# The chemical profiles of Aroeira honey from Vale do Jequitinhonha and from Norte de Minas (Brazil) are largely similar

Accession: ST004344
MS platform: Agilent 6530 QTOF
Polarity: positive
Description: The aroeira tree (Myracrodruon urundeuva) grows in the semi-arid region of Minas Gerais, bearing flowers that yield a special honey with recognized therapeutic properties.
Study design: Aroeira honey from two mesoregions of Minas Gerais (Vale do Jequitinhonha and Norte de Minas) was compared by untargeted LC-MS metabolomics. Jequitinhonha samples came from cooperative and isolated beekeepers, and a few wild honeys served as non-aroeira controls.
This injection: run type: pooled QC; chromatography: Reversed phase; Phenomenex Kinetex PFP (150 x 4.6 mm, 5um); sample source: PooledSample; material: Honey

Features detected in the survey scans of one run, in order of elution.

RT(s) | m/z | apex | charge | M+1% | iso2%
641 | 347.162 | 1.1e3 | - | - | -
641 | 164.929 | 1.2e3 | - | - | -
641 | 479.207 | 1.1e3 | - | - | -
642 | 105.033 | 1.4e3 | - | - | -
642 | 455.180 | 3.4e3 | 1 | 34 | -
642 | 297.240 | 2.9e3 | - | - | -
642 | 279.161 | 1.9e3 | - | - | -
642 | 547.198 | 1.6e3 | - | - | -
642 | 122.125 | 1.6e3 | - | - | -
642 | 134.096 | 1.3e3 | - | - | -
642 | 136.046 | 1.2e3 | - | - | -
642 | 501.190 | 1.1e3 | - | - | -
643 | 382.148 | 1.7e3 | - | - | -
643 | 263.087 | 1.6e3 | - | - | -
643 | 547.331 | 1.3e3 | - | - | -
643 | 109.012 | 1.2e3 | - | - | -
643 | 255.083 | 1.2e3 | - | - | -
643 | 245.076 | 1.2e3 | - | - | -
643 | 564.361 | 1.2e3 | - | - | -
643 | 281.034 | 4.3e3 | - | - | -
643 | 369.148 | 4.0e3 | 1 | 31 | -
643 | 151.075 | 3.0e3 | - | - | -
643 | 220.096 | 2.8e3 | - | - | -
643 | 135.080 | 2.6e3 | - | - | -
643 | 383.122 | 2.3e3 | - | - | -
643 | 118.040 | 2.3e3 | - | - | -
643 | 174.091 | 1.5e3 | - | - | -
643 | 379.095 | 1.4e3 | - | - | -
643 | 353.157 | 1.3e3 | - | - | -
644 | 207.032 | 4.7e3 | - | - | -
644 | 223.004 | 3.7e3 | - | - | -
644 | 265.056 | 3.4e3 | - | - | -
644 | 281.036 | 3.1e3 | - | - | -
644 | 179.068 | 2.8e3 | - | - | -
644 | 134.070 | 1.9e3 | - | - | -
644 | 453.085 | 1.7e3 | - | - | -
644 | 120.056 | 1.6e3 | - | - | -
644 | 324.137 | 1.4e3 | - | - | -
644 | 353.153 | 1.4e3 | - | - | -
644 | 251.001 | 1.3e3 | - | - | -
644 | 190.051 | 1.2e3 | - | - | -
644 | 303.015 | 1.1e3 | - | - | -
644 | 317.157 | 4.5e3 | 1 | 26 | -
644 | 347.121 | 3.7e3 | - | - | -
644 | 105.069 | 3.0e3 | - | - | -
644 | 219.059 | 2.8e3 | - | - | -
644 | 333.005 | 2.6e3 | - | - | -
644 | 165.054 | 2.2e3 | - | - | -
644 | 285.124 | 2.2e3 | - | - | -
644 | 119.049 | 1.7e3 | - | - | -
644 | 273.180 | 1.3e3 | - | - | -
644 | 287.143 | 1.3e3 | - | - | -
644 | 407.161 | 1.1e3 | - | - | -
645 | 371.164 | 3.4e3 | - | - | -
645 | 161.060 | 2.2e3 | - | - | -
645 | 103.054 | 1.4e3 | - | - | -
645 | 361.146 | 1.4e3 | - | - | -
645 | 341.266 | 1.4e3 | - | - | -
645 | 350.108 | 1.3e3 | - | - | -
645 | 211.026 | 1.2e3 | - | - | -
645 | 150.126 | 1.8e3 | - | - | -
645 | 353.303 | 1.3e3 | - | - | -
645 | 153.137 | 1.2e3 | - | - | -
645 | 387.160 | 1.2e3 | - | - | -
646 | 240.942 | 3.6e3 | - | - | -
646 | 189.066 | 2.2e3 | - | - | -
646 | 120.045 | 1.2e3 | - | - | -
646 | 107.049 | 1.1e3 | - | - | -
646 | 441.296 | 1.1e3 | - | - | -
646 | 145.075 | 2.1e3 | - | - | -
646 | 176.070 | 2.0e3 | - | - | -
646 | 284.114 | 1.5e3 | - | - | -
646 | 223.095 | 1.4e3 | - | - | -
646 | 198.051 | 1.2e3 | - | - | -
646 | 144.101 | 1.1e3 | - | - | -
647 | 363.133 | 3.3e3 | 1 | 29 | -
647 | 373.182 | 2.3e3 | - | - | -
647 | 371.125 | 1.7e3 | - | - | -
647 | 260.023 | 1.3e3 | - | - | -
647 | 267.112 | 4.8e3 | 1 | 28 | -
647 | 158.059 | 2.5e3 | - | - | -
647 | 239.087 | 1.5e3 | - | - | -
647 | 186.148 | 1.4e3 | - | - | -
647 | 441.802 | 1.3e3 | - | - | -
647 | 339.138 | 1.2e3 | - | - | -
648 | 247.095 | 1.3e3 | - | - | -
648 | 233.135 | 1.2e3 | - | - | -
648 | 137.963 | 1.1e3 | - | - | -
648 | 127.073 | 1.2e3 | - | - | -
649 | 134.892 | 1.4e3 | - | - | -
649 | 265.105 | 1.2e3 | - | - | -
649 | 150.091 | 3.0e3 | - | - | -
649 | 391.284 | 2.3e3 | - | - | -
649 | 150.112 | 2.1e3 | - | - | -
649 | 261.123 | 1.9e3 | - | - | -
649 | 260.091 | 1.2e3 | - | - | -
649 | 394.303 | 1.1e3 | - | - | -
650 | 111.081 | 3.3e3 | - | - | -
650 | 187.111 | 2.1e3 | - | - | -
650 | 201.122 | 1.5e3 | - | - | -
650 | 177.127 | 2.2e3 | - | - | -
650 | 187.109 | 1.7e3 | - | - | -
650 | 303.148 | 1.1e3 | - | - | -
651 | 135.116 | 2.2e3 | - | - | -
651 | 195.136 | 1.8e3 | - | - | -
651 | 139.074 | 1.8e3 | - | - | -
651 | 277.098 | 1.6e3 | - | - | -
651 | 271.115 | 3.3e3 | - | - | -
651 | 333.152 | 2.7e3 | - | - | -
651 | 307.086 | 2.6e3 | - | - | -
651 | 163.113 | 2.4e3 | - | - | -
651 | 181.122 | 1.8e3 | - | - | -
651 | 291.111 | 1.5e3 | - | - | -
651 | 134.098 | 1.1e3 | - | - | -
652 | 400.215 | 1.6e3 | - | - | -
652 | 325.268 | 1.2e3 | - | - | -
652 | 363.112 | 1.2e3 | - | - | -
652 | 438.237 | 1.1e3 | - | - | -
652 | 348.122 | 1.1e3 | - | - | -
652 | 159.117 | 1.1e3 | - | - | -
652 | 149.058 | 2.4e3 | - | - | -
652 | 155.104 | 1.1e3 | - | - | -
652 | 105.035 | 1.1e3 | - | - | -
653 | 439.187 | 3.3e3 | - | - | -
653 | 261.127 | 2.4e3 | - | - | -
653 | 301.194 | 1.5e3 | - | - | -
653 | 317.116 | 1.3e3 | - | - | -
653 | 341.153 | 1.3e3 | - | - | -
653 | 417.087 | 1.2e3 | - | - | -
653 | 349.179 | 1.1e3 | - | - | -
653 | 401.114 | 1.8e3 | - | - | -
653 | 217.048 | 1.4e3 | - | - | -
653 | 348.087 | 1.3e3 | - | - | -
653 | 334.155 | 1.1e3 | - | - | -
654 | 365.112 | 2.7e3 | - | - | -
654 | 352.211 | 2.7e3 | - | - | -
654 | 268.112 | 1.4e3 | - | - | -
654 | 273.100 | 1.4e3 | - | - | -
654 | 275.141 | 2.0e3 | - | - | -
654 | 285.123 | 1.6e3 | - | - | -
654 | 195.101 | 1.5e3 | - | - | -
654 | 353.302 | 1.5e3 | - | - | -
654 | 116.929 | 1.2e3 | - | - | -
654 | 244.124 | 1.2e3 | - | - | -
654 | 104.107 | 1.1e3 | - | - | -
655 | 175.006 | 2.6e3 | - | - | -
655 | 347.203 | 2.3e3 | - | - | -
655 | 253.103 | 2.2e3 | - | - | -
655 | 331.136 | 1.8e3 | - | - | -
655 | 241.107 | 1.5e3 | - | - | -
655 | 229.137 | 1.2e3 | - | - | -
655 | 372.216 | 2.0e3 | 1 | 39 | -
655 | 241.103 | 1.7e3 | - | - | -
655 | 409.090 | 1.5e3 | - | - | -
655 | 128.952 | 1.3e3 | - | - | -
655 | 167.107 | 1.3e3 | - | - | -
655 | 149.095 | 1.1e3 | - | - | -
656 | 347.083 | 4.5e3 | - | - | -
656 | 150.116 | 1.9e3 | - | - | -
656 | 504.299 | 1.5e3 | - | - | -
656 | 126.967 | 1.3e3 | - | - | -
656 | 357.191 | 1.3e3 | - | - | -
656 | 121.096 | 1.1e3 | - | - | -
656 | 315.155 | 2.5e3 | - | - | -
656 | 317.122 | 1.5e3 | - | - | -
656 | 137.963 | 1.2e3 | - | - | -
656 | 365.148 | 1.1e3 | - | - | -
657 | 613.341 | 4.7e3 | 1 | 38 | -
657 | 445.796 | 3.2e3 | - | - | -
657 | 369.152 | 2.8e3 | - | - | -
657 | 327.143 | 2.5e3 | - | - | -
657 | 318.165 | 2.4e3 | - | - | -
657 | 483.176 | 1.6e3 | - | - | -
657 | 389.153 | 1.4e3 | - | - | -
657 | 281.067 | 1.3e3 | - | - | -
657 | 401.177 | 1.2e3 | - | - | -
657 | 238.122 | 4.1e3 | - | - | -
657 | 122.128 | 1.6e3 | - | - | -
657 | 326.148 | 1.3e3 | - | - | -
657 | 193.049 | 1.2e3 | - | - | -
657 | 167.104 | 1.2e3 | - | - | -
658 | 284.127 | 4.7e3 | - | - | -
658 | 427.101 | 2.9e3 | 1 | 33 | -
658 | 360.176 | 1.2e3 | - | - | -
658 | 203.107 | 1.9e3 | - | - | -
658 | 239.126 | 1.7e3 | - | - | -
658 | 353.154 | 1.4e3 | - | - | -
658 | 234.150 | 1.4e3 | - | - | -
658 | 419.315 | 1.1e3 | - | - | -
659 | 325.105 | 2.7e3 | - | - | -
659 | 376.082 | 2.2e3 | - | - | -
659 | 233.118 | 1.7e3 | - | - | -
659 | 344.137 | 1.6e3 | - | - | -
659 | 311.140 | 1.5e3 | - | - | -
659 | 257.102 | 1.5e3 | - | - | -
659 | 265.102 | 1.5e3 | - | - | -
659 | 283.113 | 1.2e3 | - | - | -
659 | 153.135 | 1.2e3 | - | - | -
659 | 223.064 | 1.1e3 | - | - | -
659 | 153.089 | 1.1e3 | - | - | -
659 | 187.086 | 2.2e3 | - | - | -
659 | 279.112 | 1.5e3 | - | - | -
659 | 197.116 | 1.3e3 | - | - | -
659 | 325.272 | 1.3e3 | - | - | -
659 | 117.111 | 1.3e3 | - | - | -
659 | 241.066 | 1.2e3 | - | - | -
659 | 275.117 | 1.2e3 | - | - | -
659 | 310.128 | 1.1e3 | - | - | -
659 | 133.100 | 1.1e3 | - | - | -
660 | 371.167 | 3.1e3 | - | - | -
660 | 365.103 | 2.3e3 | - | - | -
660 | 349.184 | 1.6e3 | - | - | -
660 | 243.940 | 1.1e3 | - | - | -
660 | 321.131 | 4.3e3 | 1 | 24 | -
660 | 371.171 | 2.9e3 | - | - | -
660 | 114.067 | 1.8e3 | - | - | -
660 | 350.103 | 1.2e3 | - | - | -
660 | 110.071 | 1.1e3 | - | - | -
661 | 373.184 | 1.6e3 | - | - | -
661 | 943.993 | 1.5e3 | - | - | -
661 | 152.903 | 1.5e3 | - | - | -
661 | 475.326 | 1.4e3 | - | - | -
661 | 122.134 | 1.3e3 | - | - | -
661 | 369.060 | 1.2e3 | - | - | -
661 | 446.798 | 1.1e3 | - | - | -
661 | 139.111 | 2.5e3 | - | - | -
661 | 376.130 | 1.4e3 | - | - | -
661 | 188.071 | 1.1e3 | - | - | -
661 | 327.137 | 1.1e3 | - | - | -
662 | 355.172 | 3.6e3 | - | - | -
662 | 281.136 | 1.5e3 | - | - | -
662 | 189.128 | 1.4e3 | - | - | -
662 | 131.085 | 1.3e3 | - | - | -
662 | 166.958 | 1.4e3 | - | - | -
662 | 273.095 | 1.2e3 | - | - | -
662 | 315.158 | 1.2e3 | - | - | -
662 | 233.072 | 1.1e3 | - | - | -
663 | 323.139 | 4.7e3 | 1 | 25 | -
663 | 122.128 | 1.7e3 | - | - | -
663 | 348.086 | 1.4e3 | - | - | -
663 | 163.120 | 1.1e3 | - | - | -
663 | 227.116 | 3.2e3 | - | - | -
663 | 128.951 | 1.4e3 | - | - | -
663 | 217.107 | 1.2e3 | - | - | -
663 | 299.107 | 1.1e3 | - | - | -
664 | 344.149 | 2.3e3 | - | - | -
664 | 147.079 | 2.2e3 | - | - | -
664 | 129.069 | 1.5e3 | - | - | -
664 | 249.044 | 1.1e3 | - | - | -
664 | 132.081 | 1.1e3 | - | - | -
664 | 245.092 | 3.7e3 | - | - | -
664 | 209.109 | 3.1e3 | - | - | -
664 | 315.154 | 1.6e3 | - | - | -
664 | 287.055 | 1.4e3 | - | - | -
664 | 287.143 | 1.3e3 | - | - | -
664 | 274.174 | 1.3e3 | - | - | -
664 | 471.180 | 1.1e3 | - | - | -
665 | 503.188 | 1.8e3 | - | - | -
665 | 482.259 | 1.4e3 | - | - | -
665 | 111.982 | 1.4e3 | - | - | -
665 | 307.109 | 1.1e3 | - | - | -
665 | 345.154 | 3.7e3 | - | - | -
665 | 365.110 | 3.6e3 | 1 | 28 | -
665 | 228.065 | 2.0e3 | - | - | -
665 | 309.125 | 1.9e3 | - | - | -
665 | 247.086 | 1.8e3 | - | - | -
665 | 352.098 | 1.1e3 | - | - | -
666 | 387.096 | 2.8e3 | 1 | 31 | -
666 | 351.134 | 2.2e3 | - | - | -
666 | 136.112 | 2.0e3 | - | - | -
666 | 348.123 | 1.8e3 | - | - | -
666 | 265.023 | 1.2e3 | - | - | -
666 | 263.127 | 1.1e3 | - | - | -
666 | 365.149 | 1.1e3 | - | - | -
666 | 391.128 | 1.7e3 | - | - | -
666 | 203.081 | 1.5e3 | - | - | -
666 | 121.098 | 1.4e3 | - | - | -
667 | 121.064 | 3.2e3 | - | - | -
667 | 241.943 | 2.5e3 | - | - | -
667 | 137.096 | 2.4e3 | - | - | -
667 | 175.086 | 1.5e3 | - | - | -
667 | 109.027 | 1.4e3 | - | - | -
667 | 281.066 | 1.3e3 | - | - | -
667 | 363.112 | 1.1e3 | - | - | -
667 | 327.142 | 2.4e3 | - | - | -
667 | 127.039 | 1.3e3 | - | - | -
667 | 158.058 | 1.2e3 | - | - | -
667 | 130.064 | 1.2e3 | - | - | -
667 | 405.171 | 1.1e3 | - | - | -
668 | 317.118 | 1.4e3 | - | - | -
668 | 407.128 | 1.4e3 | - | - | -
668 | 109.073 | 1.9e3 | - | - | -
668 | 158.153 | 1.9e3 | - | - | -
668 | 285.130 | 1.8e3 | - | - | -
668 | 201.079 | 1.5e3 | - | - | -
668 | 186.116 | 1.2e3 | - | - | -
668 | 162.055 | 1.2e3 | - | - | -
669 | 420.199 | 2.0e3 | - | - | -
669 | 170.996 | 1.3e3 | - | - | -
669 | 657.366 | 3.3e3 | 1 | 45 | -
669 | 340.178 | 3.0e3 | - | - | -
669 | 444.243 | 2.9e3 | 1 | 22 | -
669 | 105.071 | 1.8e3 | - | - | -
669 | 287.146 | 1.7e3 | - | - | -
669 | 289.127 | 1.2e3 | - | - | -
670 | 362.217 | 2.8e3 | - | - | -
670 | 234.148 | 1.5e3 | - | - | -
670 | 331.175 | 1.5e3 | - | - | -
670 | 186.148 | 1.3e3 | - | - | -
670 | 553.282 | 4.8e3 | 1 | 27 | -
670 | 401.179 | 1.8e3 | - | - | -
670 | 148.040 | 1.7e3 | - | - | -
670 | 120.042 | 1.7e3 | - | - | -
670 | 169.122 | 1.5e3 | - | - | -
670 | 415.127 | 1.5e3 | - | - | -
670 | 294.131 | 1.4e3 | - | - | -
670 | 209.115 | 1.4e3 | - | - | -
670 | 149.112 | 1.3e3 | - | - | -
671 | 133.100 | 2.7e3 | - | - | -
671 | 129.102 | 1.8e3 | - | - | -
671 | 335.140 | 1.6e3 | - | - | -
671 | 161.060 | 1.5e3 | - | - | -
671 | 376.231 | 1.3e3 | - | - | -
671 | 517.221 | 1.3e3 | - | - | -
671 | 126.966 | 1.2e3 | - | - | -
671 | 107.049 | 1.1e3 | - | - | -
671 | 151.112 | 3.1e3 | - | - | -
671 | 123.116 | 2.0e3 | - | - | -
671 | 153.090 | 1.6e3 | - | - | -
671 | 305.156 | 1.6e3 | - | - | -
671 | 265.099 | 1.2e3 | - | - | -
672 | 251.089 | 2.1e3 | - | - | -
672 | 150.126 | 2.0e3 | - | - | -
672 | 459.161 | 1.7e3 | - | - | -
672 | 445.176 | 1.5e3 | - | - | -
672 | 182.189 | 1.4e3 | - | - | -
672 | 331.106 | 1.2e3 | - | - | -
672 | 548.330 | 1.2e3 | - | - | -
672 | 371.167 | 3.5e3 | 1 | 31 | -
672 | 483.176 | 3.1e3 | 1 | 35 | -
672 | 248.092 | 2.2e3 | - | - | -
672 | 347.169 | 1.9e3 | - | - | -
672 | 305.062 | 1.6e3 | - | - | -
672 | 289.125 | 1.2e3 | - | - | -
673 | 350.101 | 2.2e3 | - | - | -
673 | 165.091 | 2.1e3 | - | - | -
673 | 149.050 | 1.9e3 | - | - | -
673 | 312.120 | 1.8e3 | - | - | -
673 | 165.127 | 1.8e3 | - | - | -
673 | 110.071 | 1.3e3 | - | - | -
674 | 209.153 | 3.5e3 | - | - | -
674 | 459.223 | 3.3e3 | 1 | 40 | -
674 | 160.991 | 3.3e3 | - | - | -
674 | 394.192 | 2.9e3 | - | - | -
674 | 299.138 | 2.9e3 | - | - | -
674 | 139.074 | 1.7e3 | - | - | -
674 | 365.102 | 1.4e3 | - | - | -
674 | 269.134 | 1.2e3 | - | - | -
674 | 223.067 | 1.1e3 | - | - | -
674 | 409.164 | 1.6e3 | - | - | -
674 | 311.143 | 1.6e3 | - | - | -
674 | 165.055 | 1.4e3 | - | - | -
674 | 268.064 | 1.3e3 | - | - | -
674 | 477.822 | 1.3e3 | - | - | -
674 | 352.095 | 1.3e3 | - | - | -
675 | 217.106 | 1.6e3 | - | - | -
675 | 265.140 | 1.2e3 | - | - | -
675 | 137.964 | 1.1e3 | - | - | -
675 | 165.053 | 2.1e3 | - | - | -
675 | 121.027 | 1.6e3 | - | - | -
675 | 350.105 | 1.6e3 | - | - | -
675 | 313.173 | 1.1e3 | - | - | -
676 | 135.043 | 2.5e3 | - | - | -
676 | 287.146 | 1.4e3 | - | - | -
676 | 307.109 | 1.2e3 | - | - | -
676 | 144.044 | 2.9e3 | - | - | -
676 | 118.064 | 2.8e3 | - | - | -
676 | 139.111 | 2.7e3 | - | - | -
676 | 247.131 | 2.6e3 | - | - | -
676 | 239.125 | 1.9e3 | - | - | -
676 | 351.140 | 1.3e3 | - | - | -
676 | 195.097 | 1.2e3 | - | - | -
676 | 363.117 | 1.1e3 | - | - | -
677 | 245.077 | 1.9e3 | - | - | -
677 | 120.953 | 1.4e3 | - | - | -
677 | 405.172 | 1.2e3 | - | - | -
677 | 361.147 | 1.2e3 | - | - | -
678 | 109.101 | 3.7e3 | - | - | -
678 | 369.059 | 1.3e3 | - | - | -
678 | 253.103 | 2.9e3 | - | - | -
678 | 198.127 | 1.6e3 | - | - | -
678 | 353.304 | 1.3e3 | - | - | -
678 | 391.170 | 1.3e3 | - | - | -
678 | 441.805 | 1.3e3 | - | - | -
679 | 254.078 | 2.4e3 | - | - | -
679 | 446.174 | 1.5e3 | - | - | -
679 | 211.066 | 1.4e3 | - | - | -
679 | 373.181 | 1.3e3 | - | - | -
679 | 104.106 | 1.3e3 | - | - | -
679 | 207.032 | 1.2e3 | - | - | -
